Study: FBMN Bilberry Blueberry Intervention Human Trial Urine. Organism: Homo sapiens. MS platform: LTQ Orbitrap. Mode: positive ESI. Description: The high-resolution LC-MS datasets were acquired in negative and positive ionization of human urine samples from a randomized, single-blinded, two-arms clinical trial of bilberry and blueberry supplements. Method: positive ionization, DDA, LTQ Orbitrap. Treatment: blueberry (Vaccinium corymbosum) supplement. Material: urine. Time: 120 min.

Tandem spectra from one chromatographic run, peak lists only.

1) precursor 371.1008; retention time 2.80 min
major [over 10%] | 341.3459, 355.0690
minor [up to 10%] | 128.8415, 128.8535, 128.8945, 128.9372, 128.9509, 128.9998, 136.1162, 143.0257, 146.0614, 156.9709, 167.0515, 227.1929, 260.7215, 262.7572, 278.9175, 307.6637, 318.2126, 318.2286, 318.3390, 341.2361, 341.2954, 341.4179, 343.1892, 348.9250

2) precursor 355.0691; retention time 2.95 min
major [over 10%] | 143.0437, 191.7816, 262.7495, 266.9983, 268.9774, 285.0092, 341.2850, 343.1852
minor [up to 10%] | 128.8325, 128.8773, 128.9307, 128.9343, 128.9438, 128.9859, 156.9913, 166.8433, 173.0811, 196.9208, 239.1868, 317.9717, 318.1275, 318.3069, 339.0401, 341.2222, 348.9414, 353.2346

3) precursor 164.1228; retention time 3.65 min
major [over 10%] | 136.1055, 137.1117, 145.0836, 146.0901
minor [up to 10%] | 53.9159, 53.9258, 53.9316, 53.9349, 53.9375, 53.9431, 53.9468, 53.9534, 53.9565, 53.9597, 53.9626, 53.9654, 53.9695, 53.9742, 53.9809, 53.9856, 53.9883, 53.9929, 53.9967, 54.0002, 54.0047, 54.0079, 54.0165, 54.0186, 54.0396, 122.0899, 128.8772, 133.0835, 134.0900, 143.0444, 144.0770, 147.0960

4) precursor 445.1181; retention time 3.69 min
major [over 10%] | 128.8481, 143.0338, 262.7526, 341.2798, 341.3214, 343.1843, 427.1710, 429.0879
minor [up to 10%] | 128.8382, 128.8621, 128.8770, 128.9017, 128.9251, 128.9350, 128.9443, 128.9673, 129.0093, 131.1521, 143.0465, 146.0140, 149.0435, 168.1617, 170.9742, 179.8962, 186.7901, 278.0549, 279.1405, 318.1697, 318.1957, 318.3878, 341.0254, 341.1262, 341.1795, 348.9259, 353.2083

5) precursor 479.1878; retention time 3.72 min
major [over 10%] | 191.1036, 301.1401, 341.3076, 461.1770
minor [up to 10%] | 128.8346, 128.8436, 128.8757, 128.8893, 128.9317, 128.9662, 143.0350, 150.0630, 156.9810, 191.7701, 194.1031, 262.7437, 283.1320, 283.2765, 307.6816, 318.2064, 318.3231, 341.4184, 343.1747, 348.9524, 365.1176, 417.1887, 456.7578, 467.1030, 467.2456, 474.9583

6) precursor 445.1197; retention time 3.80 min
major [over 10%] | 128.8767, 128.9210, 143.0399, 191.7770, 341.0172, 341.3447, 343.1809, 429.0876
minor [up to 10%] | 128.8399, 128.9083, 128.9428, 128.9608, 128.9863, 159.1545, 188.0457, 192.7806, 239.2107, 262.7326, 262.7498, 262.7685, 318.1888, 318.3379, 341.2928, 353.2214, 359.0224, 374.1417

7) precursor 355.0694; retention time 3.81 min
major [over 10%] | 128.8420, 143.0374, 191.7743, 266.9983, 268.9774, 285.0089, 341.3390, 343.1870
minor [up to 10%] | 112.0869, 128.8538, 128.8704, 128.8979, 128.9140, 128.9257, 128.9438, 128.9547, 129.1198, 149.8696, 156.9847, 168.1632, 173.0736, 177.1828, 207.0258, 250.1219, 262.7569, 278.8874, 279.8690, 280.0533, 307.6891, 318.1550, 318.1911, 318.3248, 318.3777, 339.0356, 348.9408, 353.2181

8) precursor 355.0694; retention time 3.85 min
major [over 10%] | 128.8307, 128.8479, 128.9068, 143.0295, 262.7468, 266.9988, 268.9764, 285.0096, 341.3210, 341.3797, 343.1769
minor [up to 10%] | 86.0116, 92.8743, 128.8919, 128.9225, 128.9571, 128.9684, 129.0415, 142.0665, 156.9754, 162.9718, 173.0680, 192.8068, 192.8940, 223.0132, 281.1933, 281.9224, 282.7815, 289.8838, 307.6679, 318.0564, 318.2904, 341.2157, 348.9362

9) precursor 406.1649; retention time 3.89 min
major [over 10%] | 128.8253, 128.8462, 128.8714, 128.8917, 128.9373, 143.0292, 173.0658, 189.0879, 262.7491, 285.1450, 310.1070, 341.3100, 341.3623, 343.1808, 353.1917, 386.0902
minor [up to 10%] | 128.8593, 128.9090, 128.9467, 143.0210, 173.0508, 181.8058, 192.7926, 234.9648, 278.8788, 278.9859, 281.3332, 283.9675, 288.8330, 317.9755, 318.0075, 318.1871, 318.2553, 318.3344, 348.9207

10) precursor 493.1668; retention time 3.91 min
major [over 10%] | 143.0423, 191.1036, 301.1406, 341.3279, 467.1256, 475.1574
minor [up to 10%] | 128.8300, 128.8743, 128.9110, 128.9148, 128.9322, 128.9631, 150.0774, 156.9879, 191.7802, 192.7765, 262.7350, 262.7595, 284.0726, 307.6975, 317.1323, 317.9846, 318.1769, 318.3019, 341.2103, 341.3775, 343.1536, 343.1963, 345.0099, 350.9671, 392.9145, 437.1335, 466.9183, 467.0462, 474.9300

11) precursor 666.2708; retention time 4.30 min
major [over 10%] | 287.1608, 341.3345, 341.3748, 463.1929, 467.0920, 474.9231, 572.1275
minor [up to 10%] | 211.7934, 262.7367, 279.8325, 280.0255, 302.0543, 307.6794, 318.1442, 318.2473, 341.0239, 341.1694, 341.2310, 341.2884, 342.7802, 343.1721, 353.2050, 356.9649, 454.3010, 498.3724, 503.1703, 548.3616, 623.5073, 623.6127, 623.8188

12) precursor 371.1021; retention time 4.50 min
major [over 10%] | 128.8702, 143.0237, 173.0584, 262.7312, 318.1764, 341.3456, 343.1575, 353.1795, 355.0689
minor [up to 10%] | 128.8272, 128.8498, 128.8904, 128.9137, 128.9607, 129.0028, 138.9494, 168.1485, 192.8047, 236.9294, 269.6982, 318.0112, 318.3579, 322.1615, 341.2403, 341.2914
